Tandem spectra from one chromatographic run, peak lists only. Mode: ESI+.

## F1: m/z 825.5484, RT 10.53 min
over 30%: 825.549 | 5 to 30%: 519.296 | up to 5%: 226.951, 520.292, 547.330, 548.325

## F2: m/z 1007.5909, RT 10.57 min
over 30%: 939.602, 940.607 | 5 to 30%: 941.609 | up to 5%: 683.362, 699.350, 838.507, 942.612, 961.577

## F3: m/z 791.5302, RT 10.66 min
over 30%: 791.528 | 5 to 30%: 377.266 | up to 5%: 216.922, 667.527

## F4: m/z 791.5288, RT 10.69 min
over 30%: 791.529 | 5 to 30%: 216.920, 377.270 | up to 5%: 378.269

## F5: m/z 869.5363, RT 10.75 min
over 30%: 801.549, 802.553 | 5 to 30%: 521.307, 803.558 | up to 5%: 522.312, 523.311, 561.299, 804.557, 823.528, 824.546

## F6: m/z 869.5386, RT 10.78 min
over 30%: 801.550, 802.553 | 5 to 30%: 521.307, 803.553 | up to 5%: 259.077, 519.303, 522.314, 523.315, 561.299, 563.319, 804.556, 823.529

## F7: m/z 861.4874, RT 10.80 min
over 30%: 801.547, 802.551, 861.476 | 5 to 30%: 583.246, 605.238, 803.552, 858.587, 859.573 | up to 5%: 519.290, 521.309, 606.240, 745.455, 804.571, 859.088

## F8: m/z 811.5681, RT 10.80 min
over 30%: 811.573 | 5 to 30%: 743.470, 745.481 | up to 5%: 809.568

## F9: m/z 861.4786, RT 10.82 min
over 30%: 861.478 | 5 to 30%: 583.248, 605.238, 801.553, 802.549 | up to 5%: 216.924, 226.951, 283.018, 606.237, 639.495, 803.558, 858.571, 859.062

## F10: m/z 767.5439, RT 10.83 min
over 30%: 767.544 | 5 to 30%: 226.951, 325.211 | up to 5%: 323.194, 465.236, 467.253, 489.236

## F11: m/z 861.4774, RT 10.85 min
over 30%: 861.477 | 5 to 30%: 583.253, 605.235, 635.468, 801.548 | up to 5%: 226.952, 584.262, 606.242, 636.474, 802.542, 858.585, 859.078

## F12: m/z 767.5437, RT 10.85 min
over 30%: 767.545 | 5 to 30%: 195.001, 489.236, 765.535 | up to 5%: 170.978, 226.951, 317.878, 325.209, 487.217, 636.470, 764.551

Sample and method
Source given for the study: food metagenome
Mass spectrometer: maXis
Study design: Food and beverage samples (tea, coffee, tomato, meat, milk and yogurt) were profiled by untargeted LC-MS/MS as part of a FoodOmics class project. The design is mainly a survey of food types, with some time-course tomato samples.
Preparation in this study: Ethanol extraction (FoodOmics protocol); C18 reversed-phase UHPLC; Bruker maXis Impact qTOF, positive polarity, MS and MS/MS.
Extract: ethanol
Time: Day 2
Method: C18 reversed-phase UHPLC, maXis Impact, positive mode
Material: tomato
Project: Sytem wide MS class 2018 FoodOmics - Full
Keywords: GFOP, MS course project, food, beverage, tomato, tea
